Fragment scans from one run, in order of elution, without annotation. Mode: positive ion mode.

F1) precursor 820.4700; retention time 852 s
mz:113.0600 int:100
mz:133.0860 int:90
mz:167.0705 int:13
mz:169.1011 int:18
mz:173.0597 int:34
mz:177.1124 int:18
mz:211.1481 int:29
mz:237.1276 int:18
mz:239.1281 int:13
mz:255.1378 int:45
mz:301.1433 int:35
mz:327.1592 int:20
mz:345.1694 int:32
mz:367.2117 int:13

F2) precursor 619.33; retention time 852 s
mz:133.0860 int:100
mz:135.0809 int:8
mz:149.0595 int:10
mz:153.0909 int:13
mz:167.0703 int:22
mz:173.0597 int:19
mz:177.1126 int:26
mz:179.1067 int:10
mz:187.1117 int:26
mz:197.1172 int:9
mz:215.1071 int:8
mz:225.1118 int:30
mz:239.1275 int:34
mz:259.1327 int:9

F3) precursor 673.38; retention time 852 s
mz:105.0339 int:20
mz:113.0600 int:100
mz:114.0633 int:6
mz:133.0860 int:59
mz:153.0909 int:5
mz:167.0705 int:6
mz:169.1010 int:5
mz:173.0597 int:18
mz:177.1124 int:10
mz:197.0963 int:5
mz:227.2003 int:18
mz:239.1274 int:6
mz:241.1436 int:6
mz:287.1276 int:5

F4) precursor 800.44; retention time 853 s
mz:167.0708 int:22
mz:173.0599 int:35
mz:177.1128 int:27
mz:179.1068 int:30
mz:195.0811 int:29
mz:197.1172 int:49
mz:239.1281 int:45
mz:241.1434 int:100
mz:279.1749 int:34
mz:295.1685 int:30
mz:323.1635 int:83
mz:324.1669 int:21
mz:367.1855 int:36
mz:413.1953 int:51

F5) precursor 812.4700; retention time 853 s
mz:113.0602 int:100
mz:114.0634 int:7
mz:133.0861 int:26
mz:135.0806 int:7
mz:153.0911 int:5
mz:163.0755 int:10
mz:173.0598 int:8
mz:177.1123 int:5
mz:179.1068 int:7
mz:181.0862 int:7
mz:207.1017 int:6
mz:225.1121 int:45
mz:226.1156 int:6
mz:241.1431 int:4

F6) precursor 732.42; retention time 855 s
mz:105.0339 int:32
mz:113.0601 int:100
mz:133.0860 int:73
mz:167.0703 int:9
mz:169.1011 int:16
mz:173.0598 int:43
mz:177.1123 int:13
mz:211.1481 int:33
mz:237.1276 int:13
mz:255.1378 int:36
mz:283.1698 int:9
mz:301.1433 int:27
mz:327.1594 int:16
mz:345.1694 int:24

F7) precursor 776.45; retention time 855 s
mz:113.0601 int:100
mz:133.0861 int:85
mz:169.1012 int:23
mz:173.0599 int:42
mz:177.1123 int:20
mz:211.1483 int:42
mz:237.1278 int:19
mz:239.1277 int:13
mz:255.1380 int:50
mz:273.1489 int:12
mz:283.1705 int:13
mz:301.1436 int:37
mz:327.1597 int:22
mz:345.1696 int:33

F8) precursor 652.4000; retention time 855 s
mz:105.0339 int:13
mz:113.0601 int:100
mz:114.0633 int:7
mz:133.0860 int:34
mz:151.1118 int:7
mz:167.0706 int:4
mz:173.0598 int:6
mz:175.0755 int:10
mz:177.1124 int:6
mz:179.1067 int:12
mz:195.1017 int:5
mz:197.1173 int:22
mz:239.1275 int:16
mz:241.1434 int:21

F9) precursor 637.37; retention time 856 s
mz:133.0861 int:43
mz:135.0806 int:12
mz:153.0911 int:9
mz:163.0754 int:18
mz:167.0704 int:13
mz:173.0598 int:18
mz:177.1122 int:13
mz:179.1066 int:14
mz:181.0860 int:21
mz:197.1171 int:10
mz:225.1120 int:100
mz:226.1154 int:16
mz:227.1280 int:17
mz:241.1433 int:14

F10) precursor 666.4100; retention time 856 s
mz:151.1118 int:13
mz:153.0910 int:28
mz:167.0702 int:12
mz:173.0598 int:16
mz:177.1122 int:18
mz:179.1067 int:25
mz:187.1119 int:11
mz:197.1172 int:46
mz:225.1114 int:13
mz:239.1274 int:24
mz:241.1433 int:100
mz:242.1467 int:16
mz:323.1613 int:17
mz:359.0283 int:11

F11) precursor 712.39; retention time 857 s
mz:151.1119 int:17
mz:153.0911 int:30
mz:167.0706 int:23
mz:173.0599 int:31
mz:177.1124 int:27
mz:179.1067 int:29
mz:197.1172 int:46
mz:239.1278 int:28
mz:241.1434 int:100
mz:242.1468 int:18
mz:279.1757 int:18
mz:295.1680 int:20
mz:323.1630 int:50
mz:413.1952 int:34

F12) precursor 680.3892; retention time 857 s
mz:105.0339 int:7
mz:107.0858 int:4
mz:113.0601 int:100
mz:114.0633 int:8
mz:133.0860 int:18
mz:135.0805 int:5
mz:163.0754 int:7
mz:181.0858 int:6
mz:225.1120 int:26
mz:226.1154 int:4
mz:227.1280 int:5

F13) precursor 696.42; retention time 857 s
mz:105.0339 int:11
mz:113.0600 int:100
mz:114.0633 int:6
mz:133.0860 int:33
mz:151.1117 int:7
mz:173.0597 int:6
mz:175.0753 int:7
mz:177.1122 int:5
mz:179.1065 int:11
mz:195.1015 int:4
mz:197.1171 int:19
mz:239.1273 int:15
mz:241.1432 int:21

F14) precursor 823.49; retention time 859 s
mz:173.0598 int:60
mz:177.1122 int:100
mz:239.1273 int:57
mz:241.1428 int:53
mz:299.2002 int:44
mz:317.2110 int:98
mz:327.1962 int:33
mz:335.2217 int:51
mz:345.2054 int:51
mz:367.2115 int:60
mz:407.2425 int:76
mz:435.2379 int:79
mz:805.4580 int:56
mz:806.4626 int:32

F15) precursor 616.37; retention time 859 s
mz:133.0860 int:100
mz:151.1116 int:7
mz:153.0910 int:10
mz:167.0704 int:29
mz:173.0598 int:34
mz:175.0752 int:7
mz:177.1120 int:27
mz:179.1065 int:11
mz:197.1169 int:12
mz:213.0912 int:7
mz:227.2004 int:9
mz:239.1271 int:18
mz:241.1430 int:12
mz:521.2747 int:22

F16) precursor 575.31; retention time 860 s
mz:133.0860 int:100
mz:135.0804 int:10
mz:153.0910 int:12
mz:163.0753 int:11
mz:167.0703 int:23
mz:173.0599 int:20
mz:177.1125 int:24
mz:179.1065 int:13
mz:181.0860 int:8
mz:187.1117 int:25
mz:197.1174 int:8
mz:225.1118 int:50
mz:239.1273 int:16
mz:541.2998 int:9

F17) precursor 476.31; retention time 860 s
mz:105.0339 int:15
mz:106.0523 int:13
mz:113.0600 int:100
mz:114.0634 int:7
mz:133.0860 int:45
mz:167.0702 int:29
mz:173.0596 int:8
mz:175.0754 int:11
mz:177.1121 int:9
mz:179.1065 int:4
mz:197.1169 int:7

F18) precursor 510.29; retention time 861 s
mz:106.0523 int:11
mz:113.0600 int:100
mz:114.0632 int:7
mz:133.0860 int:38
mz:149.0597 int:4
mz:167.0703 int:18
mz:169.1008 int:6
mz:173.0596 int:10
mz:177.1122 int:8
mz:179.1065 int:4
mz:211.1481 int:13
mz:255.1378 int:13

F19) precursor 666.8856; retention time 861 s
mz:105.0339 int:17
mz:113.0601 int:100
mz:114.0632 int:8
mz:133.0860 int:42
mz:153.0910 int:9
mz:167.0701 int:6
mz:173.0597 int:8
mz:177.1121 int:7
mz:179.1066 int:7
mz:187.1119 int:5
mz:197.1170 int:10
mz:239.1275 int:7
mz:241.1432 int:17
mz:323.1614 int:5

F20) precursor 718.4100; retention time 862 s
mz:167.0706 int:19
mz:169.1010 int:16
mz:173.0598 int:39
mz:177.1124 int:36
mz:179.1066 int:14
mz:197.0964 int:23
mz:197.1173 int:15
mz:227.2005 int:100
mz:228.2039 int:21
mz:239.1278 int:29
mz:241.1425 int:22
mz:285.1116 int:29
mz:287.1277 int:35
mz:521.2748 int:14

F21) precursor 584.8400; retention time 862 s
mz:133.0861 int:100
mz:149.0598 int:10
mz:167.0704 int:38
mz:173.0598 int:36
mz:177.1124 int:29
mz:179.1066 int:11
mz:197.0967 int:14
mz:197.1176 int:14
mz:217.0860 int:13
mz:239.1286 int:16
mz:241.1443 int:16
mz:285.1119 int:16
mz:287.1274 int:21
mz:521.2748 int:14

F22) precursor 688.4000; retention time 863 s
mz:105.0338 int:24
mz:113.0600 int:100
mz:133.0859 int:68
mz:167.0703 int:8
mz:169.1010 int:14
mz:173.0596 int:26
mz:177.1122 int:14
mz:211.1480 int:34
mz:237.1275 int:11
mz:255.1376 int:31
mz:283.1695 int:9
mz:301.1431 int:16
mz:327.1591 int:16
mz:345.1687 int:9

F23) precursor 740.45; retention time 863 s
mz:153.0910 int:9
mz:167.0701 int:14
mz:173.0597 int:21
mz:175.0757 int:18
mz:177.0909 int:13
mz:177.1122 int:24
mz:179.1066 int:41
mz:195.1015 int:18
mz:197.1171 int:69
mz:219.1018 int:12
mz:239.1273 int:69
mz:240.1310 int:15
mz:241.1432 int:100
mz:242.1465 int:17

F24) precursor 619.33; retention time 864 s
mz:133.0860 int:100
mz:135.0805 int:15
mz:149.0598 int:11
mz:153.0910 int:16
mz:163.0753 int:20
mz:167.0704 int:19
mz:173.0596 int:20
mz:177.1124 int:27
mz:179.1066 int:15
mz:187.1116 int:32
mz:207.1012 int:13
mz:225.1117 int:71
mz:239.1274 int:19
mz:259.1325 int:12

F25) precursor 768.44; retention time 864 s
mz:113.0600 int:100
mz:114.0633 int:6
mz:133.0860 int:27
mz:135.0805 int:5
mz:163.0753 int:6
mz:173.0597 int:8
mz:177.1120 int:5
mz:179.1065 int:5
mz:225.1118 int:20
mz:227.1275 int:6
mz:241.1429 int:5

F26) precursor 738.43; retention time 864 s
mz:167.0706 int:14
mz:173.0598 int:25
mz:175.0755 int:25
mz:177.0910 int:17
mz:177.1123 int:22
mz:179.1066 int:33
mz:189.0910 int:11
mz:195.1017 int:25
mz:197.1171 int:54
mz:217.0860 int:19
mz:219.1016 int:14
mz:239.1276 int:100
mz:240.1311 int:15
mz:241.1432 int:84

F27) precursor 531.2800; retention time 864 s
mz:113.0600 int:100
mz:114.0633 int:7
mz:133.0860 int:69
mz:153.0910 int:5
mz:167.0703 int:16
mz:173.0597 int:8
mz:177.1124 int:21
mz:179.1068 int:6
mz:187.1117 int:39
mz:215.1068 int:11
mz:225.1117 int:18
mz:239.1266 int:6
mz:259.1328 int:9
mz:497.2736 int:12

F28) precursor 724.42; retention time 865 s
mz:105.0339 int:9
mz:113.0600 int:100
mz:114.0633 int:6
mz:133.0860 int:23
mz:135.0805 int:4
mz:163.0752 int:6
mz:173.0596 int:7
mz:179.1066 int:5
mz:183.1015 int:4
mz:225.1118 int:21
mz:227.1273 int:7
mz:241.1429 int:4

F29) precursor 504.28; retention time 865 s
mz:105.0338 int:9
mz:106.0523 int:8
mz:113.0600 int:100
mz:114.0632 int:7
mz:133.0860 int:26
mz:167.0702 int:17
mz:173.0595 int:6
mz:177.1120 int:5
mz:179.1063 int:4
mz:181.0862 int:4
mz:197.1172 int:4
mz:225.1117 int:10

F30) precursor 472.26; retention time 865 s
mz:105.0339 int:19
mz:106.0523 int:9
mz:113.0600 int:100
mz:133.0859 int:35
mz:167.0702 int:18
mz:171.1378 int:9
mz:173.0597 int:18
mz:175.0753 int:17
mz:177.1127 int:6
mz:189.0911 int:15
mz:197.1170 int:6
mz:217.0858 int:79
mz:218.0893 int:12
mz:239.1271 int:5

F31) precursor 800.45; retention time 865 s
mz:113.0601 int:100
mz:133.0860 int:46
mz:153.0910 int:8
mz:167.0703 int:9
mz:173.0597 int:14
mz:177.1123 int:10
mz:195.0807 int:9
mz:197.1174 int:7
mz:239.1282 int:9
mz:241.1430 int:13
mz:279.1748 int:8
mz:295.1684 int:9
mz:323.1633 int:16
mz:413.1940 int:11

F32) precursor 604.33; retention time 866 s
mz:133.0860 int:100
mz:167.0702 int:38
mz:173.0596 int:39
mz:175.0755 int:45
mz:177.0900 int:14
mz:177.1127 int:26
mz:179.1067 int:17
mz:189.0910 int:23
mz:195.1016 int:28
mz:197.1170 int:19
mz:217.0860 int:82
mz:219.1017 int:17
mz:239.1274 int:74
mz:241.1427 int:22

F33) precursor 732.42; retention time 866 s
mz:105.0338 int:23
mz:113.0600 int:100
mz:133.0860 int:88
mz:169.1010 int:16
mz:173.0596 int:23
mz:177.1124 int:16
mz:211.1480 int:37
mz:237.1274 int:12
mz:255.1378 int:29
mz:283.1694 int:8
mz:301.1432 int:12
mz:317.2107 int:8
mz:327.1590 int:14
mz:345.1687 int:11

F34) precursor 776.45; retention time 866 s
mz:113.0600 int:100
mz:133.0860 int:95
mz:169.1010 int:24
mz:173.0597 int:41
mz:177.1122 int:21
mz:211.1480 int:55
mz:237.1275 int:21
mz:239.1274 int:15
mz:255.1377 int:48
mz:283.1703 int:16
mz:301.1434 int:23
mz:317.2108 int:15
mz:327.1595 int:25
mz:345.1695 int:21

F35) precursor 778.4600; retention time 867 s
mz:169.1010 int:47
mz:173.0598 int:77
mz:177.1123 int:76
mz:211.1482 int:100
mz:237.1278 int:39
mz:239.1277 int:57
mz:255.1379 int:89
mz:301.1436 int:48
mz:317.2110 int:49
mz:327.1592 int:56
mz:345.1689 int:44
mz:367.2119 int:47
mz:407.2429 int:48
mz:761.4317 int:61

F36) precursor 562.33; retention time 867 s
mz:133.0860 int:100
mz:151.1118 int:14
mz:167.0703 int:40
mz:173.0598 int:33
mz:175.0754 int:49
mz:177.1120 int:23
mz:179.1066 int:22
mz:189.0910 int:18
mz:195.1012 int:18
mz:197.1171 int:48
mz:217.0858 int:68
mz:219.1019 int:14
mz:239.1276 int:44
mz:241.1433 int:44

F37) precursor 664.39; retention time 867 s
mz:105.0339 int:24
mz:113.0600 int:100
mz:114.0632 int:7
mz:133.0859 int:46
mz:153.0909 int:9
mz:173.0597 int:7
mz:177.1128 int:7
mz:179.1065 int:5
mz:187.1117 int:12
mz:197.1173 int:7
mz:225.1116 int:9
mz:227.1271 int:6
mz:239.1273 int:7
mz:241.1431 int:9

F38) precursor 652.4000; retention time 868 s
mz:105.0339 int:12
mz:113.0600 int:100
mz:114.0633 int:7
mz:133.0860 int:32
mz:151.1117 int:7
mz:173.0597 int:6
mz:175.0755 int:8
mz:177.1122 int:5
mz:179.1065 int:13
mz:195.1016 int:5
mz:197.1171 int:21
mz:239.1272 int:15
mz:241.1432 int:21

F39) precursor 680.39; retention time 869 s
mz:105.0339 int:10
mz:113.0600 int:100
mz:114.0634 int:7
mz:133.0860 int:21
mz:163.0754 int:5
mz:173.0597 int:6
mz:179.1064 int:5
mz:183.1014 int:5
mz:197.1169 int:5
mz:225.1118 int:16
mz:227.1277 int:9
mz:241.1431 int:6

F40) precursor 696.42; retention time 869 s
mz:105.0339 int:9
mz:113.0600 int:100
mz:114.0633 int:7
mz:133.0860 int:31
mz:151.1117 int:7
mz:173.0595 int:5
mz:175.0754 int:5
mz:177.1127 int:5
mz:179.1065 int:12
mz:195.1018 int:5
mz:197.1171 int:20
mz:239.1272 int:16
mz:241.1433 int:21

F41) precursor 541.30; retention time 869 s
mz:113.0600 int:100
mz:114.0633 int:6
mz:133.0860 int:57
mz:167.0701 int:23
mz:173.0597 int:18
mz:177.1124 int:12
mz:179.1060 int:7
mz:187.1120 int:9
mz:189.0909 int:6
mz:197.0959 int:8
mz:197.1169 int:7
mz:217.0856 int:22
mz:285.1115 int:7
mz:287.1269 int:11

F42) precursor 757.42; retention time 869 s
mz:167.0703 int:31
mz:173.0598 int:51
mz:177.1122 int:33
mz:195.0808 int:39
mz:211.1480 int:29
mz:239.1274 int:30
mz:241.1430 int:32
mz:255.1381 int:39
mz:279.1749 int:40
mz:295.1695 int:33
mz:323.1639 int:100
mz:324.1668 int:30
mz:367.1876 int:40
mz:413.1949 int:37

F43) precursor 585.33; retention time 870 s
mz:133.0860 int:100
mz:149.0596 int:12
mz:167.0703 int:22
mz:173.0598 int:33
mz:177.1127 int:25
mz:187.1118 int:12
mz:197.0958 int:21
mz:197.1166 int:13
mz:217.0860 int:25
mz:225.0903 int:14
mz:241.1431 int:13
mz:285.1117 int:17
mz:287.1274 int:26
mz:521.2737 int:12

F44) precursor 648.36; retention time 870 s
mz:149.0962 int:13
mz:167.0705 int:23
mz:173.0598 int:30
mz:175.0755 int:40
mz:177.0892 int:14
mz:177.1137 int:21
mz:189.0910 int:24
mz:195.1020 int:29
mz:197.1176 int:15
mz:217.0860 int:80
mz:218.0895 int:13
mz:219.1019 int:16
mz:239.1275 int:100
mz:241.1431 int:21

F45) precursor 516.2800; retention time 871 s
mz:113.0600 int:46
mz:133.0860 int:22
mz:167.0704 int:10
mz:173.0598 int:10
mz:175.0753 int:9
mz:177.1128 int:6
mz:189.0909 int:15
mz:197.1171 int:5
mz:217.0859 int:100
mz:218.0893 int:15
mz:239.1274 int:6

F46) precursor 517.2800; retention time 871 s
mz:113.0601 int:48
mz:133.0860 int:23
mz:167.0700 int:13
mz:173.0597 int:14
mz:175.0754 int:15
mz:177.1127 int:5
mz:189.0910 int:17
mz:197.1173 int:5
mz:217.0858 int:100
mz:218.0892 int:17
mz:239.1276 int:9
mz:299.0613 int:8

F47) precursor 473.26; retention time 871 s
mz:105.0338 int:11
mz:106.0522 int:6
mz:113.0600 int:52
mz:133.0860 int:19
mz:167.0702 int:12
mz:173.0597 int:13
mz:175.0755 int:10
mz:189.0909 int:12
mz:217.0858 int:100
mz:218.0892 int:18

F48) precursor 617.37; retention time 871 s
mz:133.0860 int:100
mz:135.0806 int:9
mz:153.0911 int:11
mz:163.0750 int:12
mz:167.0703 int:29
mz:173.0596 int:29
mz:177.1131 int:26
mz:179.1063 int:13
mz:197.1171 int:13
mz:217.0855 int:9
mz:225.1116 int:36
mz:239.1270 int:17
mz:241.1429 int:13
mz:521.2759 int:15

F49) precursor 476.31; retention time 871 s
mz:105.0338 int:18
mz:106.0523 int:10
mz:113.0600 int:100
mz:114.0633 int:7
mz:133.0860 int:55
mz:167.0701 int:18
mz:169.1011 int:10
mz:173.0593 int:9
mz:175.0753 int:10
mz:177.1123 int:11
mz:179.1062 int:6
mz:197.1167 int:11
mz:211.1478 int:19
mz:241.1433 int:6

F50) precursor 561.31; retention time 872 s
mz:133.0860 int:37
mz:167.0702 int:15
mz:173.0597 int:16
mz:175.0755 int:21
mz:177.1133 int:8
mz:179.1066 int:6
mz:189.0909 int:20
mz:195.1017 int:8
mz:197.1173 int:7
mz:217.0859 int:100
mz:218.0894 int:15
mz:219.1032 int:5
mz:239.1275 int:21
mz:241.1431 int:5

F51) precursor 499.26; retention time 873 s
mz:105.0338 int:21
mz:106.0523 int:8
mz:113.0600 int:80
mz:114.0631 int:5
mz:133.0860 int:34
mz:167.0703 int:11
mz:173.0597 int:15
mz:175.0755 int:9
mz:177.1128 int:6
mz:189.0909 int:31
mz:190.0948 int:5
mz:217.0858 int:100
mz:218.0890 int:15
mz:239.1273 int:6

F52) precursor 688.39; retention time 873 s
mz:105.0339 int:18
mz:113.0600 int:100
mz:133.0860 int:67
mz:167.0703 int:8
mz:169.1010 int:17
mz:173.0598 int:17
mz:177.1125 int:13
mz:211.1480 int:44
mz:221.1321 int:9
mz:237.1268 int:9
mz:255.1379 int:26
mz:283.1694 int:8
mz:301.1442 int:7
mz:327.1588 int:10

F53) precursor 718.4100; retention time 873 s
mz:105.0339 int:14
mz:113.0601 int:100
mz:114.0633 int:6
mz:133.0860 int:50
mz:153.0910 int:4
mz:167.0705 int:5
mz:169.1013 int:4
mz:173.0598 int:9
mz:177.1123 int:9
mz:197.0963 int:8
mz:225.0910 int:4
mz:227.2004 int:19
mz:239.1278 int:6
mz:287.1274 int:7

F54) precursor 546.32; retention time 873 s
mz:113.0600 int:100
mz:114.0633 int:5
mz:133.0860 int:30
mz:151.1117 int:4
mz:167.0701 int:10
mz:173.0597 int:6
mz:177.1127 int:7
mz:179.1065 int:7
mz:181.0862 int:5
mz:197.1170 int:11
mz:217.0862 int:5
mz:225.1113 int:14
mz:239.1275 int:9
mz:241.1429 int:9

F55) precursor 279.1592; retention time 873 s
mz:57.0707 int:17
mz:90.9482 int:8
mz:113.0600 int:4
mz:118.9429 int:38
mz:130.9792 int:5
mz:136.9532 int:41
mz:148.9909 int:4
mz:149.0233 int:100
mz:150.0266 int:9
mz:158.9739 int:12
mz:160.9895 int:45
mz:176.9846 int:18
mz:179.0001 int:87
mz:180.0026 int:5

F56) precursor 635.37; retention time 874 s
mz:133.0858 int:91
mz:149.0962 int:9
mz:151.1116 int:28
mz:167.0706 int:9
mz:173.0595 int:22
mz:175.0752 int:23
mz:177.1121 int:10
mz:179.1066 int:44
mz:197.1162 int:50
mz:225.1119 int:25
mz:239.1273 int:61
mz:240.1332 int:9
mz:241.1430 int:100
mz:242.1466 int:10

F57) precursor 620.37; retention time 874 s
mz:133.0860 int:100
mz:149.0598 int:13
mz:153.0909 int:13
mz:167.0702 int:11
mz:173.0598 int:16
mz:177.1129 int:27
mz:187.1117 int:78
mz:188.1149 int:12
mz:201.0909 int:10
mz:215.1068 int:26
mz:225.1115 int:15
mz:239.1270 int:10
mz:241.1431 int:12
mz:259.1327 int:28

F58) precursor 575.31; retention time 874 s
mz:133.0860 int:100
mz:153.0910 int:10
mz:167.0704 int:23
mz:173.0597 int:14
mz:177.1131 int:22
mz:179.1066 int:10
mz:187.1118 int:52
mz:197.1169 int:9
mz:215.1067 int:21
mz:225.1116 int:17
mz:227.1271 int:10
mz:239.1271 int:11
mz:259.1327 int:15
mz:541.3015 int:8

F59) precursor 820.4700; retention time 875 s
mz:113.0601 int:100
mz:133.0861 int:77
mz:169.1011 int:20
mz:173.0598 int:24
mz:177.1122 int:16
mz:211.1482 int:42
mz:237.1277 int:17
mz:239.1277 int:15
mz:255.1380 int:28
mz:283.1705 int:13
mz:301.1439 int:11
mz:327.1595 int:20
mz:345.1700 int:11
mz:367.2118 int:15

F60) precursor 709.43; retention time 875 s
mz:149.0599 int:30
mz:153.0911 int:38
mz:167.0705 int:32
mz:173.0599 int:35
mz:177.1124 int:46
mz:179.1066 int:25
mz:187.1119 int:100
mz:197.1174 int:38
mz:215.1069 int:34
mz:225.1113 int:24
mz:239.1275 int:39
mz:241.1433 int:60
mz:259.1328 int:47
mz:367.2120 int:37

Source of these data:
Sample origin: Theonella swinhoei
Acquired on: Q Exactive
Preparation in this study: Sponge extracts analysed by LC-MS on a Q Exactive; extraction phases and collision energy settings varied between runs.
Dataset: Theonella swinhoei (white chemotype)
